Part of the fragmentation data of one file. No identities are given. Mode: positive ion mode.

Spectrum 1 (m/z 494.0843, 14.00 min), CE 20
strong (>30%): 318.0521 494.0842
medium (5-30%): 317.0998 318.1029
weak (<5%): 318.1343

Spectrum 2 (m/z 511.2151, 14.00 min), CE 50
strong (>30%): 163.0273 189.0430 207.0535 233.0692 277.0955
medium (5-30%): 56.9642 119.0011 145.0167 177.0430 203.0587 247.0848 251.0799 259.0848 321.1219

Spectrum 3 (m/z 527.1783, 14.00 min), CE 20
strong (>30%): 527.1786
weak (<5%): 439.1214 469.1736

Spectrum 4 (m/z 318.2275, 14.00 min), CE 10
strong (>30%): 318.2275
weak (<5%): 274.0153 276.9755 277.0014 277.8925 277.9803 278.0109 278.0458 290.0115 294.9225 295.0849 295.9030 296.0213 301.1557

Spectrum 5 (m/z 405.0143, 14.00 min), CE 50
strong (>30%): 130.0647
medium (5-30%): 129.0568 131.0694 132.9578 144.9578 174.9684 201.9946 203.0026 204.0107 205.0181 220.0052 242.9974 244.0053 256.0053

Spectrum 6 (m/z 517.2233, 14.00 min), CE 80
strong (>30%): 62.9819 103.9846 104.9925 107.0081 118.9717 119.0081 131.0081 147.0031 149.0186 151.0343
medium (5-30%): 165.0500 191.0290 193.0450 195.0605

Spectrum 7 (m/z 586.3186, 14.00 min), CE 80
strong (>30%): 114.0663
weak (<5%): 86.0713

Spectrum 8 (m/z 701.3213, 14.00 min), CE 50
strong (>30%): 525.2881

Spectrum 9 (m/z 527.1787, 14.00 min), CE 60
strong (>30%): 116.9635 179.0003 205.0159 249.0421 293.0683
medium (5-30%): 132.9584 134.9741 160.9897 193.0161 219.0315 222.0184 263.0573 337.0944 381.1206

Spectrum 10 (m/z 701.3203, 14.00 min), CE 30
strong (>30%): 525.2881

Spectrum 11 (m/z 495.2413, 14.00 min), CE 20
strong (>30%): 495.2415

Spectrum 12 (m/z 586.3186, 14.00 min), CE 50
strong (>30%): 114.0664

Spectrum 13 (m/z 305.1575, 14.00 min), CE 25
strong (>30%): 305.1574

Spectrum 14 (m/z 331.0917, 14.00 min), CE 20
strong (>30%): 331.0917
weak (<5%): 85.0283 184.0035 270.0753

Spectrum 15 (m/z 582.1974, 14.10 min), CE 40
strong (>30%): 210.0877 406.1645
medium (5-30%): 192.0770
weak (<5%): 164.0454 164.0819 209.0843 388.1538 517.1423

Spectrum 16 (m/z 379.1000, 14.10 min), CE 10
strong (>30%): 379.0999
medium (5-30%): 203.0677
weak (<5%): 89.8720 106.9463 130.0042 168.1100 263.0356 275.0366 343.1224 351.1047 366.2021 377.0746

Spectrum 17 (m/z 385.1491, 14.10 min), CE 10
strong (>30%): 209.1164 385.1487
medium (5-30%): 191.1069 227.1282 293.1390 344.0676 361.8262 362.8273
weak (<5%): 96.8684 140.0330 148.0420 192.0666 325.0966 343.8465

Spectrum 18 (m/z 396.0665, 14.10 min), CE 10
strong (>30%): 220.0333 396.0665
medium (5-30%): 176.0693 221.0023 221.0779
weak (<5%): 130.0636 174.0537 219.0620 221.0351 373.9637

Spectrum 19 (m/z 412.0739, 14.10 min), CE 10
strong (>30%): 412.0738
medium (5-30%): 247.0749
weak (<5%): 58.8960 159.8446 214.9799 219.0803 275.2832 320.2411 331.1602 332.1256 336.8640 343.6878 359.7065 371.1114

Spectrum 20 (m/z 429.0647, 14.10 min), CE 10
strong (>30%): 275.0193 387.0422 429.0630
medium (5-30%): 99.8548 122.8614 182.0816 183.0851 195.0082 233.0082 366.3109 369.0320 387.4623 388.0035 388.0923

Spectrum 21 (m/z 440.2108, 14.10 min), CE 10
strong (>30%): 440.2109
medium (5-30%): 122.0271
weak (<5%): 117.0477 178.2271 217.8123 226.8195 242.1000 247.0957 281.6969 291.1674 301.1808 352.9217 365.2348 399.0602

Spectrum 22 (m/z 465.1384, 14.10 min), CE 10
strong (>30%): 465.1388
medium (5-30%): 289.1071
weak (<5%): 168.9728 181.0122 199.1734 200.1876 210.2049 288.1818 289.1853 344.9667 365.6801 371.7318 412.0739

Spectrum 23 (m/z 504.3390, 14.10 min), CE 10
strong (>30%): 504.3387
medium (5-30%): 178.2262 459.2807
weak (<5%): 57.9850 64.9479 95.8843 233.9475 299.0622 305.1345 340.7693 361.3963 395.8620 448.3506 463.7326

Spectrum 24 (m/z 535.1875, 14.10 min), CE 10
strong (>30%): 535.1871
medium (5-30%): 473.2593 474.2627 475.2650
weak (<5%): 80.0702 81.0740 150.0257 233.1313 248.2173 250.1271 300.8188 430.9652 501.5152 518.4201

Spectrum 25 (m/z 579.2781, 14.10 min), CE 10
strong (>30%): 579.2780
medium (5-30%): 460.2200
weak (<5%): 63.0419 88.0109 237.9386 239.0728 271.0429 316.2476 333.6564 334.3337 394.3348 402.1176 445.1169 515.0631

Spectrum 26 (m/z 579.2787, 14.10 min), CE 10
strong (>30%): 579.2782
medium (5-30%): 460.2197
weak (<5%): 56.9736 91.0568 331.3665 413.4478 461.5363 512.1834 533.6285

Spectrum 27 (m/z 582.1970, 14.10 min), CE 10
strong (>30%): 582.1970
medium (5-30%): 406.1649
weak (<5%): 66.9312 78.0681 97.0785 122.1228 196.7712 207.7606 223.7575 316.1715 422.9680 431.6945 485.0271 559.1650

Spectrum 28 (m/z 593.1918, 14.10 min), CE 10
strong (>30%): 593.1919
weak (<5%): 80.8935 140.0443 162.8112 250.8621 322.8526 345.4171 355.0709 519.4236

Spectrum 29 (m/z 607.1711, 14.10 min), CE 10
strong (>30%): 607.1708
medium (5-30%): 178.2266 213.1233
weak (<5%): 150.8148 256.0297 306.9085 340.6525 349.9322 395.2659 411.0052 431.1302 467.1426 518.6044 579.1773

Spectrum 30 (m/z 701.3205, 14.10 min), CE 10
strong (>30%): 701.3200
medium (5-30%): 525.2883
weak (<5%): 88.9481 104.0154 177.0884 187.0524 202.0482 323.1161 357.0940 452.2661 476.5763 598.7393 617.5905 639.9083

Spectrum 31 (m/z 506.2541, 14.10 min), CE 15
strong (>30%): 506.2540
medium (5-30%): 296.2823 330.0872
weak (<5%): 71.9701 93.0641 153.1010 312.0775 347.7152 348.0752 350.2605 361.1520 381.8983 440.9621 470.9104

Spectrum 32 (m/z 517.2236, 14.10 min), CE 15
strong (>30%): 517.2233

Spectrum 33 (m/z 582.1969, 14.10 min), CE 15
strong (>30%): 406.1647 582.1968
weak (<5%): 111.0421 145.1120 150.8178 151.0748 229.0298 229.7478 295.8348 304.3383 386.8593 446.6727 451.1133 541.1563

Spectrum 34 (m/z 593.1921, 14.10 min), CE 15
strong (>30%): 593.1920
medium (5-30%): 439.1548 532.1987
weak (<5%): 55.9763 176.0822 180.8956 190.0146 203.0730 210.0488 295.2197 355.0712 468.1397 517.1772 549.2053

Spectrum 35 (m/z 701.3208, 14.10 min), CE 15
strong (>30%): 525.2886 701.3206
weak (<5%): 55.0077 64.9209 143.8356 202.0523 206.1384 208.2665 254.8251 339.1578 348.9456 585.4882 619.5260 627.5997

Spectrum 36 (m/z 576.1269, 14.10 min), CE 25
strong (>30%): 400.0946
medium (5-30%): 165.0662 576.1263
weak (<5%): 236.0359 342.8258 367.1139

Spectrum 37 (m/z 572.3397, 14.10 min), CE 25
strong (>30%): 114.0665
weak (<5%): 77.9163 86.0965 88.0155 92.9939 133.0869 168.0385 171.0031 224.8691 230.2085 304.1785 347.4130 369.9724 437.0036

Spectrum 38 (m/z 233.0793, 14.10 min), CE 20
strong (>30%): 163.0282 189.0438 207.0544 215.1841 233.0796
medium (5-30%): 84.9600 119.0019 145.0175 187.1120 194.9116 197.1735 209.9827 213.9201 215.0892

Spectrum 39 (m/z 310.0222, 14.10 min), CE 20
strong (>30%): 225.0061 243.0168 268.9960 287.0065 305.0174
medium (5-30%): 168.9795 193.0176 197.0112 211.0283 222.9903 241.0011 269.0352 269.0709 288.0052

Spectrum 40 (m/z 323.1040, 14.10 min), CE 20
strong (>30%): 277.0965
medium (5-30%): 233.0703
weak (<5%): 191.0708 251.0806 279.0911 295.1067

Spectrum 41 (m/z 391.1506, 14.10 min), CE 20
strong (>30%): 215.1182
medium (5-30%): 149.0238 215.0687 327.1423 391.1508
weak (<5%): 58.9792 71.0856 141.0184 169.1333 210.9512 212.9529 215.0510 318.2819

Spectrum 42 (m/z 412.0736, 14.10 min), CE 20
strong (>30%): 350.1270 412.0732
medium (5-30%): 171.0759 219.0796 247.0740 332.1153
weak (<5%): 75.0355 97.0633 113.0467 166.0858 236.0897 306.8297 348.1093 395.7233

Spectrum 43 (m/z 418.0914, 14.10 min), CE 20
strong (>30%): 418.0907
medium (5-30%): 336.1182 338.1337
weak (<5%): 52.9217 52.9762 53.8964 56.9561 57.0135 63.9857 197.0804 242.0804 242.1172 260.0468 362.0664

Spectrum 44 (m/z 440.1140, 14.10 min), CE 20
strong (>30%): 399.0858 417.0968
medium (5-30%): 114.0660 380.0873 381.0479 381.0760 422.0983 435.1070
weak (<5%): 236.9324 294.7639 299.0541 399.0593 417.0645 434.8660

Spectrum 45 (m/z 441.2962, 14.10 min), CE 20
strong (>30%): 441.2976
medium (5-30%): 265.1061 382.0472 418.0999
weak (<5%): 158.9208 160.8745 191.0704 265.1409 283.1217 306.1087 381.0861 399.0946 400.0576 400.0906

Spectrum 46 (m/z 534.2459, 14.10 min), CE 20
strong (>30%): 534.2443
weak (<5%): 85.0281 253.8748 291.3578 297.9030 306.2651 316.8702 341.6717 341.9484 372.8945 378.9583 463.7240 470.0211 488.2388

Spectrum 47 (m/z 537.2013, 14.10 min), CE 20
strong (>30%): 416.1818
weak (<5%): 79.0951 110.1199 144.8923 208.0602 266.1238 297.7232 300.0632 316.0280 372.1922 528.6741

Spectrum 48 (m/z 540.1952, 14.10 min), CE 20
strong (>30%): 364.1632
medium (5-30%): 178.2263 346.1523
weak (<5%): 85.0537 114.1046 123.0713 243.7628 244.7742 274.7986 315.0807 411.2893 472.9916 473.2456 481.7106

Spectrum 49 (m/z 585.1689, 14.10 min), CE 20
strong (>30%): 384.1925
medium (5-30%): 209.1285 330.1487
weak (<5%): 140.9732 146.1591 163.0983 193.7770 267.2855 376.7491 444.4433 451.1170 493.9027 512.4567

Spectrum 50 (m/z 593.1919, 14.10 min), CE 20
strong (>30%): 176.0823 439.1536 517.1759 593.1921
medium (5-30%): 205.1080 219.1243 328.0982 355.0706 356.1153 532.1985 549.2028
weak (<5%): 256.2131 379.1028 531.1906

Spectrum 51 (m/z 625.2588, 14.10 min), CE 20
strong (>30%): 449.2283 625.2615
medium (5-30%): 53.0481 114.0663 178.2261 192.0722 212.1710 251.7344 356.0854 490.8094 547.2385 588.2650 618.9454
weak (<5%): 417.3995

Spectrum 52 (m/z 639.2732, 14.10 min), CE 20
strong (>30%): 463.2443
medium (5-30%): 178.2276 203.0697 404.1720 639.2761
weak (<5%): 114.0663 153.1146 274.7130 286.8948 312.3775 459.2254 524.3760 616.7944 632.7395

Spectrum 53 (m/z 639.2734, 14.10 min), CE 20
strong (>30%): 463.2439
medium (5-30%): 91.0760 113.9309 167.0460 203.0703 294.8233 403.0332 404.1707 485.0204 520.7579 622.8640 639.2758
weak (<5%): 211.8660 225.7704

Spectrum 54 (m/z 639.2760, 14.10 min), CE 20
strong (>30%): 463.2442
medium (5-30%): 203.0704 404.1704 639.2750
weak (<5%): 88.0926 153.0953 199.8502 206.9693 294.9414 359.3495 450.1497 453.7486 463.1863 568.2628

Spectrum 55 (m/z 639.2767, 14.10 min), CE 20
strong (>30%): 463.2441
medium (5-30%): 178.2280 639.2771
weak (<5%): 182.0789 203.0694 209.8583 260.7399 309.1800 404.1707 463.1857

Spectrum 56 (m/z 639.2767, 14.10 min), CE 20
strong (>30%): 463.2440 639.2762
medium (5-30%): 203.0702 404.1698 463.1833
weak (<5%): 69.0305 84.0836 150.0193 166.0468 220.7961 263.9423 315.7068 470.9701 587.8395

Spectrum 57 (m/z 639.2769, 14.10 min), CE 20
strong (>30%): 463.2446 639.2770
medium (5-30%): 84.0202 103.1156 178.2250 195.8906 247.0404 325.0418 342.6525 355.2455 473.4850 487.1247 521.1024 607.2127

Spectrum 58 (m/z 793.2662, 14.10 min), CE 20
strong (>30%): 177.0547
medium (5-30%): 265.1549 291.1343 441.2006 617.2341
weak (<5%): 90.9317 215.0849 333.2868 353.0878 386.9512 467.1646 601.8856 687.1818 783.4812

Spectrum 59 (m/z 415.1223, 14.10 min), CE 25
strong (>30%): 415.1222
medium (5-30%): 89.0579 133.0842 239.1245
weak (<5%): 177.1107 238.1056 257.0688 271.1531 275.0794 276.0711 286.0555 295.0793 299.0793 392.0823

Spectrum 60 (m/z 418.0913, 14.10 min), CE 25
strong (>30%): 338.1339 418.0907
medium (5-30%): 336.1182
weak (<5%): 188.1233 189.9045 260.9216 347.8808 367.2316

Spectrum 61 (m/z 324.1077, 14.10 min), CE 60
strong (>30%): 251.1180
medium (5-30%): 126.0551 235.0868 236.0946 237.1024 252.1259 279.1129
weak (<5%): 133.0522 144.0808 148.0758 161.0711 223.1228 250.1104 264.0896

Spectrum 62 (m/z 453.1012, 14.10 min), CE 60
strong (>30%): 194.0490 212.0595 222.0802 240.0907 332.1171 350.1276
medium (5-30%): 91.0540 156.0331 167.0017 185.0123 230.0698 248.0592 266.0703 314.1063

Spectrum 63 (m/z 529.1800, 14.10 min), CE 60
strong (>30%): 134.9589 160.9745 162.9901 178.9851 181.0006 205.0007 207.0163 251.0423
medium (5-30%): 136.9744 148.9746 150.9902 177.0055 221.0317 295.0685

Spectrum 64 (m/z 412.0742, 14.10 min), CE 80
strong (>30%): 56.9649 165.9938 167.0016 184.0042 185.0120
medium (5-30%): 112.9907 131.0014 138.0225 156.0332 174.0434 179.0014 197.0120 201.0432 212.0594

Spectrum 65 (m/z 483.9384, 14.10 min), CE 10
strong (>30%): 483.9375
medium (5-30%): 171.1493 178.2259 199.1445 272.0912
weak (<5%): 154.9722 189.0672 250.2444 307.1179 310.9875 312.0121 358.9403 376.8891 419.1379

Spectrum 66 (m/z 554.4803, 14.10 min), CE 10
strong (>30%): 554.4797
medium (5-30%): 109.1248 113.9251 226.2487 266.0178 268.3163 271.7989 288.1225 302.8990 374.1136 380.7399 387.8235 462.4880

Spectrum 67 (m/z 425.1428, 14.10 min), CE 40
strong (>30%): 249.1103
medium (5-30%): 249.1463
weak (<5%): 75.0364 84.0809 117.0699 129.0704 146.1411 156.0744 178.2149 231.1024 246.8717 249.0768 267.0302 367.4088

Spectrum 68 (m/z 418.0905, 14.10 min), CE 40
strong (>30%): 338.1339
medium (5-30%): 254.0762
weak (<5%): 336.1184

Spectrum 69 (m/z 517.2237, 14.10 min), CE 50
strong (>30%): 517.2230
medium (5-30%): 151.0342 195.0605 239.0866 265.1025 283.1127 287.1465
weak (<5%): 209.0758 243.1203 309.1277 327.1391 415.1908 449.2355 477.2307

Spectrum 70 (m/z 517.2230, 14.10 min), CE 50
strong (>30%): 517.2222
medium (5-30%): 151.0338 195.0605 239.0863 265.1013 283.1119 287.1458
weak (<5%): 107.0074 165.0492 237.0705 243.1195 405.0224 415.1905 477.2295

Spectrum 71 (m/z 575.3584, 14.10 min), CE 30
strong (>30%): 117.0854
weak (<5%): 63.8872 65.8876 74.9036 78.9286 114.0662 147.0315 199.9197 274.1233 335.3951 420.0026 501.2287

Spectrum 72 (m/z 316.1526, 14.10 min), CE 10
strong (>30%): 316.1524
weak (<5%): 251.8988 269.9094 274.9500

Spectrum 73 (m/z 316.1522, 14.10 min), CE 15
strong (>30%): 316.1522
weak (<5%): 214.9176 232.9282 251.8989 269.9095

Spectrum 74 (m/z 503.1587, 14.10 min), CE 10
strong (>30%): 503.1581
medium (5-30%): 327.1258

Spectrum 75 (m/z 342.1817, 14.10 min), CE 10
strong (>30%): 342.1814

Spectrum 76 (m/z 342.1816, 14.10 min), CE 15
strong (>30%): 342.1813
weak (<5%): 324.1709

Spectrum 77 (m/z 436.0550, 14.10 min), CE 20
strong (>30%): 260.0225 330.0281
medium (5-30%): 195.0645 250.0382 259.0943 261.0262 261.1092 274.0382 278.0332 292.0488 302.0332 310.0384 328.0487 348.0388

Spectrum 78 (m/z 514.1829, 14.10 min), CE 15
strong (>30%): 338.1502 514.1825

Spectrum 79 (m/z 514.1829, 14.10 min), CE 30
strong (>30%): 338.1503
medium (5-30%): 514.1828

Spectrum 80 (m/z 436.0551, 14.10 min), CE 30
strong (>30%): 232.0276 250.0381 260.0225 268.0488 302.0332
medium (5-30%): 195.0646 216.0325 234.0431 261.0261 261.1094 274.0383 278.0332 292.0489 328.0491

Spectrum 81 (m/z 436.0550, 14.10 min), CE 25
strong (>30%): 250.0380 260.0224 302.0331
medium (5-30%): 195.0643 232.0273 261.0262 261.1091 268.0486 274.0381 278.0330 292.0486 310.0382 328.0488 330.0280

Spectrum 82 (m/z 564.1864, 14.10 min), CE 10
strong (>30%): 564.1862
medium (5-30%): 388.1539

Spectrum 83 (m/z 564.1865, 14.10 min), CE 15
strong (>30%): 388.1540 564.1861

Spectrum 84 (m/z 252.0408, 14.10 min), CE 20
strong (>30%): 208.0144 252.0407
medium (5-30%): 155.9748 163.9881 179.9829 181.9987 200.9191 205.9988 210.9032 223.9043 228.9128 228.9248 241.9150 250.0252

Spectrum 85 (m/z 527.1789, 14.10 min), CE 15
strong (>30%): 527.1788
weak (<5%): 439.1233

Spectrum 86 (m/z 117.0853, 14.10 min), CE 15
strong (>30%): 117.0853
medium (5-30%): 75.9356 93.9462 111.9568
weak (<5%): 57.9350 89.0904 107.1010 115.0546

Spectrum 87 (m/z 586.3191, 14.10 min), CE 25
strong (>30%): 114.0664

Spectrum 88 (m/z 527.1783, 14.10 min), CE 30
strong (>30%): 527.1787
medium (5-30%): 249.0417 425.1471 469.1731
weak (<5%): 205.0155 293.0683 307.0468 337.0939 351.0714 381.1212 439.1229 439.1623 483.1516 483.1892

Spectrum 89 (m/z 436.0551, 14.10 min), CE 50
strong (>30%): 56.9641 84.9591 188.0378 206.0483 232.0277 250.0382
medium (5-30%): 102.9697 126.9696 130.0645 144.9802 153.0541 162.9908 224.0591 268.0489

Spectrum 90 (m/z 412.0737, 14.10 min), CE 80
strong (>30%): 56.9649 156.0333 165.9939 167.0016 184.0044 185.0122
medium (5-30%): 112.9909 131.0014 138.0226 147.9829 174.0436 197.0119 201.0434 212.0595

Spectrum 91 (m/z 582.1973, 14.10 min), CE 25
strong (>30%): 406.1647
medium (5-30%): 582.1965
weak (<5%): 210.0877

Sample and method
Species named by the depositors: Homo sapiens
Data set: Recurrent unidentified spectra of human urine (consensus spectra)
